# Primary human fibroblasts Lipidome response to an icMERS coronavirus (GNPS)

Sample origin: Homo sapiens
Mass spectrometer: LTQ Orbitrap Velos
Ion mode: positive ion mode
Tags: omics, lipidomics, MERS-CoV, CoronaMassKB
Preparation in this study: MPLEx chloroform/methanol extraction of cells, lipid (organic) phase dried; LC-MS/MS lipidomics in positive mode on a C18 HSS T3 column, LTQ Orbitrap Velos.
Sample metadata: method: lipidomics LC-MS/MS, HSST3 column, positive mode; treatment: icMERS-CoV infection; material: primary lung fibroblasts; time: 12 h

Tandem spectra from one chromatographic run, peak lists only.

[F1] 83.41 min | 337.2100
strong (>30%): 319.329
medium (5-30%): 123.119 179.102 238.272 249.249 273.325 277.254 279.231 291.252 295.357 301.160 309.168 320.362
weak (<5%): 139.081 155.120 165.144 165.998 167.191 168.910 171.194 177.139 191.058 195.202 199.244 207.214 209.156 219.161 220.260 221.199 223.274 235.257 242.071 252.199 262.248 263.979 296.218

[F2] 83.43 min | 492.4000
strong (>30%): 447.436 474.461 475.425
medium (5-30%): 325.329 343.289 363.303 371.103 373.296 379.241 407.215 408.360 431.653 432.395 433.315 434.337 435.399 446.441 448.295 449.280 450.462 457.491 484.040
weak (<5%): 168.138 189.144 224.105 225.091 307.290 316.169 390.388 403.357 405.290 411.101 416.306 451.245 464.450 476.302

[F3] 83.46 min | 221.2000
strong (>30%): 221.201
weak (<5%): 160.926 165.054 179.106 193.121

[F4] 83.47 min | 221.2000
strong (>30%): 203.205
medium (5-30%): 151.101 153.091 161.070 175.178
weak (<5%): 73.031 95.118 135.178 149.055 189.163 197.867 204.224

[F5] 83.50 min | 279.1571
strong (>30%): 205.043
medium (5-30%): 149.029

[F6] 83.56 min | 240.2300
strong (>30%): 100.122 181.162
medium (5-30%): 86.102 164.170 180.152 182.123 198.237 223.176
weak (<5%): 114.129 125.006 141.162 156.019

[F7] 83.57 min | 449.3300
strong (>30%): 141.058 290.284 291.243 431.410
medium (5-30%): 142.097 195.166 289.312 307.367 308.308 309.286 361.295 364.968 373.379 375.302 389.363 390.436 391.350 432.450 433.218
weak (<5%): 111.107 123.132 143.180 169.200 181.172 206.159 239.254 245.189 299.267 335.202 337.355 351.364 371.298 372.264 393.411 408.352 421.380

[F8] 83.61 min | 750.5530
strong (>30%): 364.355 390.394 732.684 733.776
medium (5-30%): 184.064 292.221 329.365 343.299 359.319 361.383 387.450 392.456 519.709 563.519 587.514 590.584 592.447 593.674 625.478 626.743 646.867 652.726 662.195 662.866 663.580 665.471 672.637 674.670 690.828 692.815 706.863 707.697 714.543 722.707 723.971 741.945

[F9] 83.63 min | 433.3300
strong (>30%): 98.984 210.949
medium (5-30%): 208.953 320.919
weak (<5%): 212.946 322.916

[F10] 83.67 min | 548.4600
strong (>30%): 95.086 117.069 123.119 157.001 214.811 292.187 307.379 330.693 337.122 377.735 413.314 465.905

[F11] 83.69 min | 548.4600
strong (>30%): 488.485 530.432 531.442
medium (5-30%): 291.268 305.203 350.393 362.196 376.659 377.447 379.392 400.181 404.422 418.416 447.344 460.480 461.501 463.278 464.077 471.385 474.768 486.760 489.299 490.517 502.814 503.465 511.354 513.445 517.445 518.622 540.696
weak (<5%): 169.125 357.184 419.419 446.505 476.360 487.537

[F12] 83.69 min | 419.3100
strong (>30%): 149.023 360.838
medium (5-30%): 109.101 137.056
weak (<5%): 92.097 123.042 135.117 184.153 218.864 220.918 233.162 251.061 255.810 277.203 384.709 387.176

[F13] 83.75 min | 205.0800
strong (>30%): 149.059
medium (5-30%): 131.150 144.075 146.822 163.185 164.114 187.143 188.082
weak (<5%): 53.033 94.893

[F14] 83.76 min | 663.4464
strong (>30%): 495.264 551.327
medium (5-30%): 439.202 607.390
weak (<5%): 663.455

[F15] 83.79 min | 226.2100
strong (>30%): 166.100 167.122 208.152
medium (5-30%): 86.123 100.102 123.141 141.101 150.120 154.196 168.048 184.169 209.183
weak (<5%): 136.171 169.137 182.143 183.111 184.985

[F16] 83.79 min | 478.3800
strong (>30%): 322.913 419.851
medium (5-30%): 102.127 167.993 226.213 275.705 304.902 360.837 437.870
weak (<5%): 183.003 245.266 271.220 305.764 317.770 376.990 399.426 473.131

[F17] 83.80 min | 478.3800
strong (>30%): 460.356 461.372
medium (5-30%): 292.111 321.305 364.194 375.679 391.342 393.243 394.358 402.421 404.402 415.350 418.397 419.424 420.354 421.278 432.374 433.353 434.189 436.474 443.184 448.779 462.364 469.720
weak (<5%): 151.124 235.192 267.264 301.101 305.191 345.311 365.287 379.425 380.336 416.430 423.318 437.370

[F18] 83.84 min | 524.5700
strong (>30%): 506.573 507.567
medium (5-30%): 296.369 464.258 465.373 466.409 508.211 515.958 516.657

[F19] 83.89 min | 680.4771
strong (>30%): 624.550 662.518 663.563
medium (5-30%): 293.721 465.400 506.195 562.264 566.491 592.507 593.691 595.263 617.873 620.535 621.752 622.621 623.485 636.571 645.139 672.004
weak (<5%): 261.264 264.294 336.309 374.295 478.410 495.340 507.521 511.671 526.925 532.654 535.577 539.529 548.285 549.222 561.120 568.565 631.546

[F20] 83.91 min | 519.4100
strong (>30%): 501.580
medium (5-30%): 253.193 281.248 285.748 313.278 369.203 431.362 445.318 459.441 460.895 461.530 473.467 502.565 503.168
weak (<5%): 123.017 151.048 267.308 279.165 295.288 333.318 352.731 363.272 371.355 387.268 421.341 444.395 446.476 457.419 463.349 475.462 477.279 478.204 485.227 489.095 503.778 510.576

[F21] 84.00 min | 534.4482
strong (>30%): 516.472 517.405
medium (5-30%): 175.125 268.039 285.339 345.238 373.412 385.298 431.173 445.437 449.358 460.357 462.485 470.420 476.658 488.738 490.063 491.382 492.473 498.488 499.375 504.601 525.237
weak (<5%): 421.351 439.494 457.668 459.431

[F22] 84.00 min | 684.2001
strong (>30%): 221.083 341.017 355.069 359.027 429.087 552.606
medium (5-30%): 132.138 149.044 167.055 223.062 225.042 239.094 281.050 285.009 299.061 400.983 418.994 475.002
weak (<5%): 266.999 295.102 415.035 489.054

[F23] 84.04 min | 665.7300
strong (>30%): 609.513 646.922 647.866
medium (5-30%): 552.497 553.489 608.531 630.673 648.781
weak (<5%): 483.587 605.650 606.828 607.704 629.576

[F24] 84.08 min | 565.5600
strong (>30%): 281.296 309.334 327.364 547.546 548.458
medium (5-30%): 282.250 310.382 505.533 529.631
weak (<5%): 267.334 477.395 506.614 507.426 519.510 521.615 549.515

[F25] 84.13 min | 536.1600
strong (>30%): 149.045 281.051 299.061 415.036
medium (5-30%): 167.055 221.084 223.063 239.095 341.017 344.975 359.028 417.856 476.869
weak (<5%): 147.065 225.042 320.919 326.965 355.069 358.845 503.106

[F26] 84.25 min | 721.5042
strong (>30%): 184.073
medium (5-30%): 185.077 447.716 488.785 653.096
weak (<5%): 110.039 158.203 171.856 308.264 363.934 434.996 468.425 542.680

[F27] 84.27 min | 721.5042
strong (>30%): 702.942 703.792 704.754
medium (5-30%): 184.095 269.143 321.220 359.089 365.277 367.283 393.254 401.257 469.400 479.531 505.415 507.441 521.331 539.433 572.338 575.532 595.493 597.573 606.625 609.552 620.451 633.626 634.431 636.447 658.662 661.387 662.617 663.790 665.567 673.735 677.242 679.826 686.694

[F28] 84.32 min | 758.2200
strong (>30%): 184.073 299.061
medium (5-30%): 149.044 167.055 221.083 225.042 239.094 281.050 285.009 341.017 344.976 355.068 359.027 415.036
weak (<5%): 429.088

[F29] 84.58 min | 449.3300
strong (>30%): 142.144 290.213 291.190 431.428
medium (5-30%): 99.126 141.125 143.139 263.154 289.234 307.268 308.343 309.317 319.336 337.314 361.351 364.146 389.389 391.400 405.488 408.224 413.434 432.334 433.219
weak (<5%): 86.116 123.140 149.154 153.089 203.218 239.127 243.224 288.108 345.197 373.424 385.403 403.339 414.405

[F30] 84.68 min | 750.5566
strong (>30%): 364.360 386.935 626.857 665.567 690.468 732.602 733.681
medium (5-30%): 295.029 361.281 390.467 392.354 403.223 433.211 460.526 470.403 493.664 518.097 588.335 596.813 609.514 625.799 646.810 647.512 652.657 660.850 663.631 666.354 672.604 673.835 691.564 692.839 699.660 707.219 714.883 728.706 742.330

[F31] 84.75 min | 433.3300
strong (>30%): 98.984 210.949
medium (5-30%): 208.953 212.946 320.918 322.916

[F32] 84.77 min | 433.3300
strong (>30%): 275.089 289.123 320.914 322.914
medium (5-30%): 85.050 127.149 141.099 149.014 208.976 210.981 288.354 293.204 307.200 319.010 323.987 415.403 416.262
weak (<5%): 99.048 154.038 320.106 322.054 343.244 345.236 373.203 375.131 397.379

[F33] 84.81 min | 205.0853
strong (>30%): 121.101 149.132 205.086
medium (5-30%): 96.134 106.886 107.085 109.101 118.089 135.117 135.962 163.111 163.968 186.929 187.110 197.984

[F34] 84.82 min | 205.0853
strong (>30%): 149.029
medium (5-30%): 109.055 122.108 135.075 146.183 159.173 163.993 171.150 175.147 177.174 187.048 188.050
weak (<5%): 123.156 145.140 147.130 162.977 185.958

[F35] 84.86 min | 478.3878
strong (>30%): 460.467 461.374
medium (5-30%): 204.005 233.063 360.429 393.324 394.066 404.316 405.958 420.471 421.398 426.897 443.356 446.498
weak (<5%): 111.116 210.104 270.213 275.100 292.220 302.310 308.378 322.342 330.291 338.361 348.396 351.202 357.296 358.746 363.194 368.310 371.277 432.444 433.392 434.674 435.385 441.799

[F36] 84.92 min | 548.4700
strong (>30%): 475.436 530.607 531.649
medium (5-30%): 265.259 305.163 306.160 319.231 361.251 362.367 405.395 461.392 463.358 467.505 471.399 472.396 474.200 488.421 489.458 490.387 491.302 502.792 506.558 512.344 513.409 540.252
weak (<5%): 241.224 285.357 310.326 377.426 396.417 432.433 460.436 515.560 516.522 518.892 532.930

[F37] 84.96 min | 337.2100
strong (>30%): 319.266
medium (5-30%): 178.877 227.224 249.258 277.264 279.229 293.238 295.321 301.363 320.313
weak (<5%): 109.122 123.090 133.059 149.195 165.143 166.201 167.201 181.122 183.233 195.211 205.192 209.005 210.761 221.178 223.259 225.099 238.240 239.221 241.208 263.277 265.205 275.331 280.023 305.304

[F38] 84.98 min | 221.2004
strong (>30%): 221.201
weak (<5%): 137.060 151.122 160.927 161.096 165.054 175.112 179.106 192.162 193.122

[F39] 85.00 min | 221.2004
strong (>30%): 203.146
medium (5-30%): 136.049 151.188 161.212 161.993 163.113 165.154 175.073 177.126 179.226 193.210 204.071
weak (<5%): 109.016 113.078 127.079 134.990 150.173 152.913 180.084

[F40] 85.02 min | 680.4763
strong (>30%): 662.490 663.483
medium (5-30%): 311.260 357.385 451.317 539.622 543.539 551.425 552.544 564.571 565.788 575.493 579.117 583.655 593.605 595.550 603.772 606.623 608.727 620.265 621.316 622.482 623.468 624.581 634.655 635.614 642.607 644.714 645.622
weak (<5%): 392.446 413.306 424.819 514.436 604.812 648.589 650.527
